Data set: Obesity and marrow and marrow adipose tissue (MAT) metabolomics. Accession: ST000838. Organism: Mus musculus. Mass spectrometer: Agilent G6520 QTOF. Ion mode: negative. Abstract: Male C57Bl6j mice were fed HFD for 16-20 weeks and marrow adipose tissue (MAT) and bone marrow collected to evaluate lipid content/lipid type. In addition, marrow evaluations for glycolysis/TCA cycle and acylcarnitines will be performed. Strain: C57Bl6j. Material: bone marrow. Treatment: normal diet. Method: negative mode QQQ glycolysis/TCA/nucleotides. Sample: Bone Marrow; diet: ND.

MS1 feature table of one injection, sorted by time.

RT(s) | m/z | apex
741 | 530.041 | 4.0e3
741 | 567.999 | 2.1e3
741 | 168.991 | 1.0e3
741 | 412.119 | 1.9e3
742 | 208.021 | 2.3e3
742 | 221.977 | 1.5e3
742 | 759.017 | 1.2e3
743 | 227.984 | 5.0e3
743 | 103.060 | 2.3e3
743 | 293.044 | 1.8e3
743 | 474.966 | 1.4e3
743 | 125.019 | 1.3e3
744 | 417.006 | 4.2e3
744 | 641.964 | 2.1e3
744 | 273.994 | 1.7e3
745 | 528.083 | 5.0e3
745 | 550.065 | 3.5e3
745 | 283.950 | 2.6e3
745 | 186.001 | 1.4e3
745 | 681.958 | 1.2e3
745 | 683.947 | 1.1e3
745 | 135.039 | 1.1e3
746 | 773.030 | 2.8e3
746 | 655.946 | 2.7e3
746 | 492.936 | 2.0e3
746 | 757.057 | 1.9e3
746 | 789.002 | 1.9e3
746 | 735.074 | 1.6e3
746 | 699.926 | 1.5e3
746 | 260.024 | 1.4e3
746 | 290.023 | 1.3e3
746 | 608.022 | 1.1e3
747 | 219.980 | 4.7e3
747 | 639.971 | 4.3e3
747 | 623.997 | 3.2e3
747 | 597.987 | 3.0e3
747 | 751.050 | 2.0e3
747 | 846.962 | 1.8e3
747 | 371.012 | 1.6e3
747 | 830.988 | 1.4e3
747 | 671.921 | 1.3e3
747 | 804.977 | 1.3e3
747 | 564.873 | 1.2e3
747 | 472.981 | 1.1e3
747 | 307.991 | 1.1e3
748 | 490.940 | 2.9e3
748 | 576.004 | 2.1e3
748 | 715.901 | 1.6e3
748 | 697.930 | 1.5e3
748 | 713.904 | 1.4e3
748 | 767.020 | 1.2e3
748 | 671.925 | 1.2e3
748 | 548.902 | 1.1e3
748 | 862.934 | 1.1e3
748 | 226.993 | 1.0e3
749 | 299.922 | 3.3e3
749 | 506.912 | 3.2e3
749 | 301.920 | 2.3e3
749 | 657.941 | 1.7e3
749 | 415.014 | 1.5e3
749 | 244.018 | 1.4e3
750 | 243.959 | 5.0e3
750 | 464.927 | 2.7e3
750 | 370.016 | 1.6e3
750 | 290.020 | 1.4e3
750 | 430.985 | 1.3e3
750 | 285.948 | 1.3e3
750 | 125.021 | 1.2e3
750 | 488.948 | 1.2e3
751 | 406.969 | 2.5e3
751 | 223.995 | 2.0e3
751 | 522.888 | 2.0e3
751 | 305.997 | 1.7e3
751 | 524.884 | 1.6e3
751 | 339.925 | 1.5e3
751 | 297.928 | 1.3e3
751 | 566.869 | 1.1e3
751 | 582.842 | 1.1e3
751 | 321.971 | 1.0e3
752 | 281.970 | 2.6e3
752 | 289.968 | 2.1e3
752 | 347.929 | 1.8e3
752 | 323.964 | 1.6e3
752 | 305.943 | 1.5e3
752 | 911.965 | 1.2e3
752 | 359.877 | 1.2e3
753 | 257.936 | 3.3e3
753 | 911.465 | 1.7e3
753 | 259.933 | 1.7e3
753 | 375.853 | 1.2e3
753 | 341.916 | 1.1e3
754 | 315.895 | 2.1e3
754 | 357.882 | 1.7e3
754 | 317.893 | 1.7e3
754 | 363.901 | 1.3e3
754 | 405.889 | 1.2e3
755 | 363.905 | 1.6e3
755 | 373.856 | 1.3e3
755 | 421.864 | 1.0e3
760 | 222.936 | 1.2e3
